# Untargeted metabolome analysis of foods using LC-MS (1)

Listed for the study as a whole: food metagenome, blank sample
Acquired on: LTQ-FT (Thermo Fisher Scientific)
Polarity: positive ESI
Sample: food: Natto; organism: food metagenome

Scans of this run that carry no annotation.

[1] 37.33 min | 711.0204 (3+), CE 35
(638.4743 | 14)
(644.5324 | 57)
(692.3040 | 5)
(693.2990 | 7)
(801.4222 | 14)
(851.9517 | 11)
(852.7403 | 6)
(909.4558 | 55)
(910.2120 | 11)
(957.1979 | 16)
(965.9927 | 100)
(966.6345 | 26)
(1754.6843 | 6)
(1857.3556 | 6)
(1907.2247 | 6)
(1918.1241 | 5)
(1923.8850 | 21)
(1929.6913 | 20)
(1941.9381 | 5)
(1963.2258 | 13)
(1969.0817 | 10)
(1971.7371 | 5)
(1974.2269 | 17)
(1975.0272 | 12)
(1984.7257 | 6)
(1986.5382 | 9)
(1988.7919 | 6)
(1999.0403 | 31)

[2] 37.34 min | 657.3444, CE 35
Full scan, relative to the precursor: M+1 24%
(245.1180 | 23)
(255.1495 | 4)
(300.1075 | 10)
(356.2439 | 5)
(358.2349 | 5)
(367.1748 | 6)
(368.2142 | 4)
(385.2485 | 14)
(413.2256 | 31)
(414.2958 | 7)
(473.2673 | 100)
(474.2718 | 28)
(540.2990 | 26)
(541.2976 | 8)
(639.3463 | 12)
(640.3304 | 7)

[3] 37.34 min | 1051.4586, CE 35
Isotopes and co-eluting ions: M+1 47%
(459.2454 | 6)
(474.2056 | 8)
(477.2198 | 7)
(522.3724 | 11)
(557.5989 | 9)
(602.1478 | 10)
(637.2612 | 30)
(657.3259 | 6)
(658.3551 | 6)
(674.2480 | 9)
(675.1577 | 19)
(676.3163 | 9)
(685.2488 | 22)
(693.2612 | 13)
(694.2443 | 7)
(702.0417 | 11)
(703.2501 | 44)
(720.3054 | 99)
(721.3080 | 60)
(738.3712 | 86)
(890.4545 | 9)
(899.3872 | 24)
(916.3993 | 54)
(917.4814 | 28)
(934.4000 | 88)
(1015.5535 | 10)
(1033.4009 | 100)
(1034.4476 | 17)

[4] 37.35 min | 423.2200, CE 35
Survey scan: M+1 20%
(233.0474 | 20)
(253.1582 | 7)
(261.0389 | 100)
(273.0041 | 4)
(292.1200 | 4)
(318.1775 | 40)
(347.1933 | 4)
(404.6833 | 8)
(405.3206 | 97)

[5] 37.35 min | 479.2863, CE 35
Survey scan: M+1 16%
(227.0683 | 16)
(236.0571 | 8)
(253.1845 | 100)
(279.1193 | 4)
(281.1249 | 18)
(345.1749 | 9)
(345.8373 | 6)
(366.0386 | 13)
(390.2266 | 36)
(433.1287 | 4)
(443.2321 | 4)
(461.2549 | 11)
(470.0566 | 6)

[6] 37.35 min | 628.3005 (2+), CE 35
(310.2632 | 30)
(351.3983 | 7)
(389.2375 | 6)
(429.0676 | 7)
(518.2285 | 7)
(537.8333 | 11)
(543.0821 | 10)
(557.2941 | 12)
(570.3818 | 9)
(606.0880 | 8)
(610.5649 | 15)
(611.4805 | 16)
(619.3876 | 8)
(668.3779 | 6)
(686.3729 | 20)
(725.9496 | 7)
(816.4089 | 8)
(827.4697 | 8)
(833.3503 | 11)
(911.5361 | 8)
(928.4285 | 10)
(929.4387 | 53)
(930.4081 | 18)
(946.4067 | 100)
(947.4149 | 42)
(956.4363 | 8)
(1074.4207 | 26)
(1075.3843 | 13)

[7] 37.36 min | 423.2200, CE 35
(233.1685 | 22)
(253.0787 | 13)
(261.0322 | 90)
(273.1838 | 6)
(310.1650 | 5)
(318.1257 | 31)
(387.1885 | 5)
(405.2118 | 100)
(413.8752 | 5)

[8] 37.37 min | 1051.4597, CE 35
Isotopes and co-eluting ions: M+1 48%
(474.2935 | 8)
(522.1707 | 11)
(619.2000 | 8)
(637.3531 | 24)
(657.4183 | 7)
(675.1791 | 15)
(684.7633 | 7)
(685.3920 | 12)
(692.0554 | 11)
(693.3224 | 7)
(702.2849 | 8)
(703.3745 | 42)
(718.3252 | 7)
(720.2788 | 80)
(721.2918 | 41)
(738.3610 | 74)
(770.3862 | 7)
(890.3685 | 10)
(898.5157 | 11)
(899.5100 | 17)
(906.3856 | 9)
(916.3740 | 55)
(917.3218 | 33)
(934.4110 | 79)
(1015.4722 | 7)
(1016.4131 | 8)
(1033.4092 | 100)
(1034.4873 | 20)

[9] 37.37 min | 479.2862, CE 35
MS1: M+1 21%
(227.0338 | 14)
(233.0671 | 4)
(253.0952 | 100)
(281.1981 | 12)
(345.2544 | 6)
(346.2433 | 5)
(390.1398 | 38)
(392.7931 | 5)
(428.0984 | 7)
(461.3795 | 15)
(469.8001 | 7)
(470.5027 | 5)

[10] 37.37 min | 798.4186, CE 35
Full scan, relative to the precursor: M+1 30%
(244.2960 | 7)
(357.2708 | 8)
(387.9489 | 5)
(412.9648 | 5)
(424.4516 | 14)
(445.8918 | 6)
(454.4197 | 36)
(455.5505 | 6)
(510.5779 | 5)
(527.3527 | 20)
(538.2433 | 57)
(539.2186 | 6)
(551.6705 | 8)
(554.8305 | 26)
(555.4415 | 100)
(568.3850 | 10)
(586.7283 | 10)
(594.7269 | 6)
(661.0732 | 6)
(667.1073 | 19)
(683.4146 | 7)
(697.8188 | 8)
(699.3985 | 7)
(749.9985 | 5)
(752.8268 | 8)
(763.5181 | 7)
(780.5432 | 33)
(781.3422 | 21)

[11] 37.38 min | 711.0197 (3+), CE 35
(609.5930 | 5)
(638.5234 | 14)
(644.4944 | 65)
(692.3347 | 9)
(693.4318 | 6)
(744.0195 | 7)
(801.4861 | 10)
(851.9571 | 12)
(900.6312 | 5)
(909.0494 | 8)
(909.6932 | 55)
(956.9869 | 13)
(965.9842 | 100)
(966.7326 | 17)
(1835.8446 | 8)
(1872.9911 | 5)
(1926.5573 | 11)
(1935.8204 | 11)
(1937.0227 | 9)
(1954.4320 | 10)
(1973.0422 | 5)
(1973.7860 | 6)
(1990.9982 | 13)
(1992.3019 | 21)
(1997.9666 | 5)

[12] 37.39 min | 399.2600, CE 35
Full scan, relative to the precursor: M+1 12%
(183.0543 | 17)
(190.2308 | 44)
(213.2065 | 24)
(215.1292 | 100)
(220.9128 | 43)
(226.9987 | 16)
(244.0259 | 19)
(264.0944 | 27)
(268.2778 | 56)
(270.2581 | 14)
(270.9249 | 14)
(287.3005 | 66)
(300.3195 | 33)
(303.8245 | 19)
(310.7582 | 29)
(312.2721 | 24)
(313.6891 | 51)
(327.2650 | 43)
(328.2535 | 52)
(332.3226 | 38)
(341.8989 | 21)
(355.7037 | 16)
(367.7177 | 51)
(370.0963 | 17)
(382.7963 | 94)
(386.8500 | 55)
(389.7869 | 63)
(393.1300 | 98)

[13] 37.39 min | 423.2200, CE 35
(233.0997 | 18)
(253.1683 | 15)
(261.0800 | 76)
(273.0695 | 9)
(292.1457 | 5)
(318.1737 | 35)
(405.2911 | 100)

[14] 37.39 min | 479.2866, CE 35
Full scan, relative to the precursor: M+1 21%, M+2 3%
(199.1117 | 7)
(226.9966 | 9)
(233.1603 | 6)
(235.2450 | 4)
(253.1454 | 100)
(281.1992 | 12)
(345.2298 | 9)
(346.2848 | 11)
(364.4381 | 7)
(390.1769 | 24)
(461.2803 | 10)
(470.4449 | 8)

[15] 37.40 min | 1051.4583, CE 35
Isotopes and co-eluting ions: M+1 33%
(522.2626 | 9)
(574.2560 | 6)
(584.2368 | 10)
(619.2847 | 6)
(637.2244 | 15)
(674.1002 | 8)
(675.2810 | 17)
(676.3208 | 6)
(685.3539 | 14)
(693.2773 | 8)
(694.3082 | 6)
(702.5276 | 11)
(703.3491 | 53)
(720.3107 | 67)
(721.2576 | 40)
(738.2894 | 60)
(773.3449 | 7)
(815.2927 | 8)
(833.3302 | 7)
(889.4839 | 5)
(899.1769 | 17)
(901.7810 | 5)
(916.3984 | 50)
(917.4496 | 30)
(934.3594 | 74)
(1015.5314 | 8)
(1033.4430 | 100)
(1034.3445 | 20)

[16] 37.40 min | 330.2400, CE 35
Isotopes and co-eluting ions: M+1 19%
(137.1706 | 6)
(155.8423 | 6)
(184.9699 | 5)
(194.9314 | 19)
(197.9569 | 7)
(213.1184 | 88)
(214.9325 | 5)
(223.0969 | 100)
(241.1971 | 17)
(267.1768 | 6)
(284.2305 | 7)
(312.0763 | 64)
(313.3531 | 9)
(320.6857 | 5)

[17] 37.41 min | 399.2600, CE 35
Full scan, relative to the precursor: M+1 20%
(212.8356 | 10)
(215.1385 | 100)
(226.1993 | 11)
(232.1583 | 9)
(239.1534 | 11)
(266.2373 | 28)
(282.3085 | 14)
(284.3093 | 23)
(288.2024 | 16)
(296.1054 | 12)
(298.3163 | 12)
(333.2555 | 30)
(344.1858 | 18)
(356.4292 | 15)
(365.1946 | 7)
(371.3139 | 21)
(376.3322 | 24)
(378.7956 | 29)
(383.1714 | 34)
(389.8833 | 86)
(392.6821 | 8)

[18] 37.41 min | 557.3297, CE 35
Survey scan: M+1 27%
(203.0701 | 7)
(225.0616 | 4)
(242.1483 | 32)
(245.1912 | 4)
(316.2612 | 20)
(355.1484 | 100)
(539.3199 | 5)

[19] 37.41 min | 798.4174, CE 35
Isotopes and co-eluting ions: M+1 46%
(244.1151 | 28)
(345.1138 | 9)
(397.3866 | 8)
(424.1588 | 17)
(454.2075 | 62)
(456.3068 | 11)
(458.2269 | 18)
(479.3594 | 13)
(520.4276 | 10)
(521.2615 | 8)
(527.2884 | 32)
(529.3848 | 10)
(535.9647 | 8)
(538.2035 | 81)
(552.6866 | 14)
(555.3394 | 100)
(559.6188 | 13)
(568.5262 | 25)
(624.3454 | 22)
(635.4448 | 14)
(651.6023 | 16)
(652.2929 | 25)
(666.5707 | 15)
(669.8237 | 15)
(716.2072 | 13)
(763.5142 | 11)
(780.5049 | 16)
(781.4285 | 23)

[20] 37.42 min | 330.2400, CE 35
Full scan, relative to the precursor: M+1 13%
(119.9883 | 5)
(136.0021 | 8)
(136.8907 | 6)
(194.8997 | 9)
(199.0193 | 5)
(213.0800 | 88)
(223.1626 | 100)
(241.1637 | 18)
(283.9691 | 8)
(312.2119 | 35)
(313.2305 | 9)
(321.0204 | 8)

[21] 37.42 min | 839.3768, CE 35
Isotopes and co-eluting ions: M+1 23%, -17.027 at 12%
(442.2734 | 9)
(443.2265 | 10)
(460.0308 | 37)
(478.3887 | 13)
(504.4025 | 5)
(528.2696 | 8)
(539.4600 | 20)
(555.2996 | 8)
(556.2777 | 11)
(563.2457 | 10)
(573.3591 | 52)
(589.3646 | 15)
(591.4425 | 46)
(605.2701 | 5)
(623.1810 | 7)
(652.4219 | 17)
(674.0192 | 7)
(684.3955 | 16)
(685.2612 | 8)
(692.1823 | 8)
(701.8008 | 8)
(702.4627 | 44)
(720.4274 | 100)
(803.0641 | 6)
(803.6945 | 5)
(812.1613 | 6)
(820.8228 | 16)
(821.4439 | 64)

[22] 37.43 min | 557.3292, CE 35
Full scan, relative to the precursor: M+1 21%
(203.0717 | 7)
(242.0540 | 28)
(316.2477 | 17)
(355.1771 | 100)
(539.2337 | 7)

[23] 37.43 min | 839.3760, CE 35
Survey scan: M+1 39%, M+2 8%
(375.1666 | 4)
(443.1946 | 6)
(460.1917 | 36)
(478.1935 | 11)
(504.4261 | 6)
(539.3840 | 14)
(545.2466 | 5)
(555.3332 | 9)
(556.2072 | 11)
(563.4538 | 8)
(572.8167 | 5)
(573.4244 | 60)
(589.2209 | 8)
(591.2603 | 46)
(605.3750 | 11)
(623.3145 | 11)
(652.4033 | 9)
(675.3145 | 4)
(684.3298 | 10)
(685.0317 | 9)
(692.3836 | 5)
(702.3986 | 74)
(720.3071 | 100)
(752.2985 | 9)
(777.4115 | 7)
(803.6722 | 5)
(821.3376 | 88)
(822.4807 | 4)

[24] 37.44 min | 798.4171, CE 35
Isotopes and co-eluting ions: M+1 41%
(368.2195 | 7)
(374.4255 | 11)
(411.3951 | 12)
(424.3455 | 7)
(467.2550 | 9)
(510.4542 | 8)
(527.1649 | 22)
(538.3966 | 27)
(555.3888 | 100)
(568.2935 | 8)
(589.4407 | 8)
(640.9771 | 10)
(649.5673 | 11)
(651.9448 | 8)
(660.6215 | 22)
(666.8723 | 13)
(684.3674 | 17)
(696.8024 | 9)
(697.9532 | 10)
(698.6120 | 7)
(719.3405 | 9)
(726.6498 | 9)
(738.5376 | 11)
(754.6702 | 25)
(761.2018 | 25)
(779.6424 | 10)
(780.5855 | 34)
(789.8704 | 21)

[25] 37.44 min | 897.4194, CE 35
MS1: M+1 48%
(532.2214 | 20)
(565.4061 | 12)
(621.3742 | 15)
(631.2047 | 100)
(632.2839 | 67)
(648.1778 | 18)
(649.2367 | 17)
(650.2769 | 16)
(661.0131 | 14)
(662.2112 | 25)
(697.3840 | 69)
(698.4420 | 48)
(733.2952 | 11)
(742.2733 | 21)
(743.3712 | 23)
(750.3709 | 13)
(751.3524 | 13)
(760.3275 | 78)
(761.4179 | 91)
(778.3510 | 51)
(779.3442 | 58)
(834.4919 | 42)
(836.4521 | 12)
(844.5219 | 15)
(861.5182 | 13)
(862.4247 | 15)
(879.3346 | 81)
(880.3448 | 94)

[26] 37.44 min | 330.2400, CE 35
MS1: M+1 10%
(135.9249 | 12)
(156.0546 | 9)
(184.9931 | 5)
(194.8939 | 6)
(213.1029 | 61)
(223.0309 | 100)
(241.0457 | 20)
(312.1483 | 48)
(313.1872 | 17)
(320.9973 | 8)

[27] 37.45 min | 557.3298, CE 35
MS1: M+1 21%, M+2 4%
(203.1465 | 7)
(242.0979 | 32)
(316.1927 | 21)
(355.1895 | 100)
(539.2870 | 5)

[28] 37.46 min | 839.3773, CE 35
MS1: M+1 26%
(442.0261 | 12)
(443.1658 | 18)
(460.2473 | 40)
(478.2585 | 14)
(486.1700 | 5)
(504.3196 | 9)
(528.2820 | 6)
(539.4250 | 19)
(540.3220 | 5)
(545.3679 | 6)
(555.1882 | 10)
(556.1752 | 14)
(563.5004 | 7)
(573.2094 | 64)
(589.3148 | 7)
(591.3391 | 60)
(605.4802 | 10)
(623.0844 | 10)
(652.5618 | 8)
(674.2873 | 5)
(684.2917 | 16)
(685.1457 | 8)
(692.4056 | 16)
(702.3257 | 73)
(720.3329 | 100)
(803.4531 | 11)
(820.4958 | 17)
(821.3969 | 98)

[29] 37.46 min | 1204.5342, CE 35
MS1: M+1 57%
(613.4563 | 9)
(724.3747 | 11)
(742.3265 | 55)
(759.2175 | 11)
(781.3406 | 9)
(799.3114 | 13)
(818.4578 | 8)
(839.4360 | 10)
(856.3893 | 40)
(908.3655 | 10)
(925.2405 | 40)
(941.6512 | 10)
(942.7079 | 18)
(943.3717 | 30)
(947.6028 | 12)
(960.4094 | 10)
(1020.3845 | 12)
(1021.3853 | 11)
(1037.4644 | 17)
(1038.4513 | 85)
(1039.3518 | 11)
(1055.3900 | 57)
(1056.5076 | 55)
(1073.4397 | 64)
(1168.7493 | 23)
(1169.5161 | 22)
(1186.6122 | 100)
(1187.5928 | 17)

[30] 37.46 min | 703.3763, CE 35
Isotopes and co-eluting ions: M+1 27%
(488.3849 | 5)
(505.2402 | 100)
(685.2900 | 7)
(686.3734 | 9)

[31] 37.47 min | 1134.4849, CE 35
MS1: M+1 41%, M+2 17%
(632.2419 | 5)
(740.2802 | 4)
(747.3269 | 8)
(854.5353 | 7)
(855.3711 | 10)
(856.3098 | 5)
(872.2537 | 7)
(876.6016 | 4)
(950.5177 | 5)
(966.4194 | 5)
(967.4445 | 19)
(968.3550 | 21)
(984.4775 | 56)
(985.3939 | 100)
(986.3590 | 23)
(1002.3833 | 31)
(1003.4730 | 39)
(1097.4597 | 7)
(1098.4347 | 11)
(1099.4279 | 5)
(1115.3898 | 8)
(1116.5068 | 19)
(1117.6296 | 4)

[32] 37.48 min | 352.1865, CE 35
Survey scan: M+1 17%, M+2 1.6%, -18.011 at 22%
(159.0251 | 14)
(165.9739 | 21)
(186.9535 | 100)
(253.0740 | 13)
(307.0160 | 4)
(316.1451 | 4)
(334.1515 | 24)

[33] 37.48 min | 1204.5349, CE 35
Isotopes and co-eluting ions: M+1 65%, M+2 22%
(689.3297 | 8)
(724.3126 | 8)
(741.6769 | 11)
(742.3674 | 44)
(781.2847 | 9)
(799.3483 | 12)
(838.3424 | 11)
(856.4351 | 29)
(908.3877 | 12)
(925.2959 | 43)
(926.4221 | 7)
(928.5282 | 7)
(941.6904 | 7)
(942.4167 | 10)
(943.2950 | 22)
(960.3993 | 12)
(1020.5293 | 12)
(1021.4384 | 7)
(1037.6200 | 25)
(1038.3522 | 81)
(1039.4283 | 6)
(1055.4045 | 61)
(1056.4280 | 49)
(1073.4447 | 65)
(1168.8682 | 18)
(1169.5566 | 24)
(1186.4738 | 100)
(1187.5710 | 11)

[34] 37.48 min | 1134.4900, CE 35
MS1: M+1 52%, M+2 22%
(727.3732 | 4)
(747.4758 | 9)
(758.3597 | 5)
(854.2440 | 6)
(855.2605 | 8)
(872.4440 | 9)
(876.4609 | 6)
(889.1470 | 5)
(890.3900 | 4)
(950.3898 | 7)
(967.4393 | 25)
(968.4089 | 21)
(969.4561 | 5)
(984.4417 | 55)
(985.4189 | 100)
(986.3605 | 20)
(1002.3916 | 42)
(1003.4393 | 41)
(1080.4963 | 4)
(1097.3192 | 4)
(1098.5239 | 17)
(1099.3649 | 5)
(1115.5908 | 9)
(1116.4659 | 24)
(1117.3562 | 5)

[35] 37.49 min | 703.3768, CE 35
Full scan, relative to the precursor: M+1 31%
(488.2661 | 6)
(505.2719 | 100)
(685.4166 | 7)
(686.4208 | 9)

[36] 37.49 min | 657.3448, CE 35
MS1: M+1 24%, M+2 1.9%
(245.0990 | 26)
(246.1478 | 13)
(247.0358 | 5)
(255.2003 | 4)
(300.0657 | 6)
(357.3691 | 4)
(358.3796 | 5)
(385.2640 | 6)
(386.1865 | 8)
(413.2216 | 12)
(414.1533 | 15)
(415.3284 | 7)
(473.3207 | 42)
(474.3132 | 100)
(475.3589 | 53)
(511.2948 | 7)
(520.1313 | 8)
(520.8362 | 7)
(527.4837 | 4)
(528.3544 | 4)
(540.4013 | 6)
(541.3241 | 31)
(542.2451 | 17)
(640.3609 | 19)
(641.5126 | 27)

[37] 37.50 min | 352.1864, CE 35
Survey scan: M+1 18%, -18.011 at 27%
(120.0178 | 4)
(158.9741 | 14)
(165.9823 | 21)
(186.9483 | 100)
(253.0585 | 16)
(316.1215 | 6)
(334.1795 | 28)

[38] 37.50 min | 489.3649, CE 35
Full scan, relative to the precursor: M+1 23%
(257.1043 | 19)
(261.1442 | 26)
(285.2983 | 99)
(314.0642 | 18)
(321.1829 | 31)
(338.3937 | 20)
(339.9685 | 100)
(342.1610 | 50)
(345.1891 | 31)
(352.1927 | 36)
(358.2825 | 32)
(366.2876 | 39)
(372.1934 | 17)
(375.1387 | 22)
(376.4079 | 100)
(384.2488 | 18)
(406.8176 | 66)
(409.9787 | 15)
(422.2282 | 18)
(438.8570 | 22)
(443.2396 | 51)
(444.1602 | 14)
(461.7242 | 43)
(467.2987 | 65)
(471.3724 | 94)
(472.2780 | 90)
(474.5536 | 14)
(481.1098 | 21)

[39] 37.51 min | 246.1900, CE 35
(85.9078 | 100)
(86.9594 | 66)
(131.9867 | 12)
(133.0615 | 19)
(199.1669 | 23)
(200.1525 | 84)
(228.0741 | 81)

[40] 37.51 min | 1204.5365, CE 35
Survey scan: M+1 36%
(613.1008 | 10)
(724.4425 | 11)
(742.3412 | 55)
(781.2157 | 7)
(799.3972 | 9)
(838.2136 | 10)
(839.3759 | 11)
(856.2723 | 33)
(907.4056 | 7)
(908.4207 | 8)
(925.3107 | 35)
(942.3645 | 10)
(943.2457 | 18)
(960.4945 | 15)
(1019.8220 | 10)
(1020.4705 | 12)
(1021.3586 | 8)
(1038.1903 | 100)
(1039.1536 | 7)
(1055.3605 | 56)
(1056.4097 | 42)
(1073.0249 | 15)
(1073.6494 | 38)
(1151.4097 | 10)
(1168.5024 | 10)
(1169.5161 | 21)
(1186.5363 | 100)
(1187.5243 | 14)

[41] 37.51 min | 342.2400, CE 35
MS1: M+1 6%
(126.0379 | 8)
(202.1072 | 21)
(227.1493 | 100)
(239.0426 | 13)
(260.0504 | 5)
(294.1435 | 24)
(296.2525 | 16)
(297.0666 | 9)
(314.2075 | 48)
(318.9514 | 17)
(324.0625 | 51)
(325.2852 | 24)
(334.3142 | 43)
(335.9079 | 25)

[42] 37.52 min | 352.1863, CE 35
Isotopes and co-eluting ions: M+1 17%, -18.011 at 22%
(159.1124 | 12)
(166.0970 | 22)
(187.0481 | 100)
(253.1056 | 15)
(316.1646 | 5)
(334.1193 | 28)

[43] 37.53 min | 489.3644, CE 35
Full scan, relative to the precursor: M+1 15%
(210.9999 | 7)
(225.7970 | 7)
(229.0959 | 11)
(247.2128 | 11)
(260.9191 | 8)
(285.1436 | 21)
(304.1842 | 6)
(313.1614 | 15)
(352.1647 | 13)
(358.2303 | 15)
(365.8937 | 10)
(370.2133 | 8)
(374.2560 | 15)
(376.2433 | 6)
(399.0634 | 7)
(423.4479 | 14)
(424.9511 | 10)
(430.0193 | 8)
(443.4679 | 10)
(446.0468 | 12)
(453.3266 | 26)
(454.3367 | 9)
(458.1672 | 6)
(467.3629 | 8)
(471.3618 | 100)
(472.4410 | 31)
(480.2457 | 56)
(480.8879 | 13)

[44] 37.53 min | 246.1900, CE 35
(85.9359 | 100)
(86.9688 | 75)
(132.0189 | 25)
(133.0929 | 18)
(200.1491 | 96)
(228.2474 | 60)

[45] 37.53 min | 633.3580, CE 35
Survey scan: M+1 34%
(370.2182 | 7)
(371.2538 | 15)
(427.6998 | 8)
(456.3472 | 15)
(473.7254 | 8)
(483.2798 | 75)
(484.2475 | 100)
(485.2531 | 42)
(500.5521 | 12)
(501.3721 | 43)
(502.3676 | 50)
(564.3861 | 7)
(567.4685 | 17)
(573.0203 | 8)
(579.0087 | 9)
(580.2458 | 7)
(587.4487 | 8)
(589.2526 | 10)
(596.6785 | 14)
(597.4201 | 29)
(614.2253 | 31)
(614.9733 | 39)
(615.6564 | 42)
(616.5655 | 12)
(617.8706 | 11)
(621.6336 | 17)
(623.4525 | 17)
(624.5175 | 21)

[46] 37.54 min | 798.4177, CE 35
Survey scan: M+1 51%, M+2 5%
(244.1480 | 9)
(413.2714 | 6)
(424.1740 | 6)
(442.0775 | 4)
(454.2260 | 33)
(455.2351 | 6)
(527.2367 | 17)
(528.2382 | 4)
(538.3271 | 47)
(539.4450 | 20)
(555.2409 | 100)
(556.3301 | 30)
(568.3912 | 7)
(569.3273 | 4)
(652.3881 | 14)
(668.3089 | 7)
(764.4905 | 6)
(780.3724 | 7)
(781.4584 | 15)
(782.4476 | 6)

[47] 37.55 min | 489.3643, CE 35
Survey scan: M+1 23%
(226.9062 | 29)
(245.1633 | 48)
(261.1395 | 17)
(285.1183 | 34)
(286.8674 | 15)
(329.0555 | 13)
(330.1345 | 9)
(342.0720 | 9)
(354.2265 | 12)
(357.3668 | 16)
(358.3510 | 31)
(374.1400 | 16)
(376.3630 | 16)
(383.9486 | 23)
(414.0132 | 9)
(424.8766 | 20)
(430.0638 | 20)
(431.3407 | 11)
(443.2414 | 20)
(445.8851 | 11)
(451.3798 | 13)
(460.3505 | 16)
(467.4500 | 16)
(468.6743 | 14)
(471.2842 | 100)
(472.1965 | 36)
(480.1433 | 60)
(480.8523 | 18)

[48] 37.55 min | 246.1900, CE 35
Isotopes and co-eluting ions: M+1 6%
(85.9626 | 96)
(87.0289 | 89)
(131.9644 | 19)
(133.1190 | 34)
(199.0386 | 10)
(200.1670 | 100)
(217.9746 | 4)
(228.1447 | 77)

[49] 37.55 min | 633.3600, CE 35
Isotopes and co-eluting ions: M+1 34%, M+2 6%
(370.0332 | 7)
(371.2911 | 7)
(389.3356 | 6)
(456.3181 | 7)
(457.3316 | 6)
(466.0269 | 10)
(467.3376 | 8)
(473.1854 | 11)
(483.3703 | 52)
(484.3229 | 100)
(485.2474 | 35)
(501.2065 | 35)
(502.3439 | 56)
(512.5983 | 8)
(514.4268 | 6)
(519.6008 | 7)
(529.0152 | 7)
(533.7345 | 7)
(552.5877 | 6)
(558.1442 | 8)
(573.9698 | 6)
(575.5983 | 5)
(597.1901 | 25)
(598.3275 | 12)
(614.8867 | 19)
(615.5685 | 37)
(616.4025 | 10)
(624.1511 | 29)

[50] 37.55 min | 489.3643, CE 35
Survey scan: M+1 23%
(229.9996 | 10)
(285.1293 | 6)
(286.1860 | 11)
(320.2548 | 9)
(323.3197 | 5)
(326.7784 | 14)
(341.1026 | 10)
(353.1780 | 4)
(361.3560 | 23)
(366.6891 | 6)
(377.4350 | 6)
(391.1951 | 5)
(393.3572 | 5)
(400.2362 | 6)
(403.1385 | 12)
(409.2881 | 100)
(415.2144 | 5)
(417.0249 | 5)
(422.8998 | 8)
(423.7227 | 8)
(432.4518 | 5)
(446.4439 | 10)
(452.1424 | 7)
(468.3891 | 7)
(472.3391 | 20)
(473.3305 | 8)
(474.3624 | 5)
(481.5159 | 14)

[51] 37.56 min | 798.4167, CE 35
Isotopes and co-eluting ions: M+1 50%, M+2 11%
(244.1767 | 10)
(424.1823 | 6)
(454.3601 | 32)
(455.2875 | 9)
(527.2611 | 16)
(528.2733 | 10)
(538.2880 | 58)
(539.2704 | 23)
(555.2438 | 100)
(556.3563 | 35)
(568.2731 | 11)
(569.3167 | 6)
(652.2158 | 11)
(668.4734 | 4)
(780.5749 | 5)
(781.4662 | 17)
(782.4673 | 10)
